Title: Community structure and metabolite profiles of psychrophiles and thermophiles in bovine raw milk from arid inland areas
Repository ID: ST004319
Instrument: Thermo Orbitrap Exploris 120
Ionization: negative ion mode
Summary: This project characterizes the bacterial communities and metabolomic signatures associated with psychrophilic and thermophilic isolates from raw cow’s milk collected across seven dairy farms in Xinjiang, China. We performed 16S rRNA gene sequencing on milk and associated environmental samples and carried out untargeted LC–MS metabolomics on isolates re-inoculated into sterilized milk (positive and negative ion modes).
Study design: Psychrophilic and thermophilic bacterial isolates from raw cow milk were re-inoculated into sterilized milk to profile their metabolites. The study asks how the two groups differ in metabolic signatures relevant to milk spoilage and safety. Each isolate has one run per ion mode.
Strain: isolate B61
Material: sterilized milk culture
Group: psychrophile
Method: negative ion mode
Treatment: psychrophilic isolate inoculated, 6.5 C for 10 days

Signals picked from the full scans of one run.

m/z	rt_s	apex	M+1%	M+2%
166.051	342	1.6e4	-	-
383.143	343	1.3e5	23	-
685.277	343	1.3e5	53	35
787.291	343	1.2e5	51	-
410.162	343	8.1e4	-	-
652.381	343	5.7e4	-	-
154.948	343	3.4e4	-	-
613.237	343	3.3e4	-	-
334.051	343	3.1e4	-	-
138.971	343	2.4e4	-	-
341.180	343	2.1e4	-	-
393.172	343	1.6e5	25	-
673.359	343	9.4e4	38	-
657.461	343	7.7e4	59	-
320.039	343	4.9e4	-	-
526.116	343	4.4e4	-	-
791.285	343	4.3e4	-	-
423.116	343	4.2e4	-	-
218.853	343	3.6e4	-	-
745.244	343	3.5e4	-	-
735.437	343	3.4e4	-	-
475.115	343	3.1e4	-	-
889.496	343	2.4e4	-	-
183.012	343	2.3e4	-	-
549.215	343	2.1e4	-	-
137.987	343	1.9e4	-	-
468.123	343	1.8e4	-	-
805.302	343	1.4e5	78	51
299.027	343	7.4e4	-	-
499.150	343	7.1e4	-	-
581.033	343	6.5e4	38	-
214.860	343	5.1e4	-	-
316.779	343	3.9e4	-	-
255.822	343	2.5e4	-	-
196.853	343	2.2e4	-	-
554.338	343	2.2e4	-	-
651.377	344	1.4e5	-	-
435.836	344	7.0e4	-	-
437.833	344	5.8e4	-	-
385.140	344	4.8e4	-	-
433.839	344	4.6e4	-	-
541.077	344	3.7e4	-	-
455.143	344	3.6e4	-	-
531.118	344	3.5e4	-	-
621.135	344	3.1e4	-	-
447.117	344	2.9e4	-	-
868.646	344	2.1e4	-	-
135.031	344	1.9e4	-	-
653.272	344	1.1e5	53	-
619.371	344	5.4e4	54	-
827.164	344	3.9e4	-	-
817.519	344	3.4e4	-	-
507.355	344	3.4e4	-	-
300.966	344	2.7e4	-	-
173.051	344	2.6e4	-	-
257.070	344	2.3e4	-	-
755.285	344	2.1e5	57	35
483.275	344	6.6e4	38	-
713.238	344	4.6e4	63	-
703.432	344	4.2e4	-	-
833.264	344	3.7e4	-	-
351.138	344	3.5e4	-	-
196.985	344	2.7e4	-	-
255.197	344	2.5e4	-	-
127.898	344	2.4e4	-	-
271.120	344	2.3e4	-	-
517.262	344	2.1e4	-	-
641.354	344	5.6e4	-	-
581.232	344	4.7e4	-	-
433.098	344	3.6e4	-	-
467.146	344	3.0e4	-	-
792.612	344	2.6e4	-	-
587.365	344	2.6e4	-	-
759.280	344	2.6e4	-	-
144.046	344	2.5e4	-	-
211.099	344	1.8e4	-	-
421.203	345	8.1e4	-	-
361.167	345	5.3e4	-	-
378.157	345	4.2e4	-	-
554.180	345	3.6e4	-	-
447.157	345	2.7e4	-	-
237.917	345	2.7e4	-	-
625.455	345	3.7e4	-	-
639.002	345	2.8e4	-	-
200.859	345	2.6e4	-	-
579.034	345	1.9e5	55	-
799.366	345	1.8e5	54	35
325.152	345	2.8e4	-	-
455.186	345	2.6e4	-	-
194.082	345	2.6e4	-	-
312.227	345	2.3e4	-	-
376.307	345	2.2e4	-	-
181.014	345	1.8e4	-	-
183.030	345	1.7e4	-	-
349.009	345	1.7e4	-	-
327.164	346	1.1e5	-	-
497.152	346	9.5e4	25	-
877.342	346	5.3e4	67	-
859.332	346	5.1e4	53	-
309.208	346	2.7e4	-	-
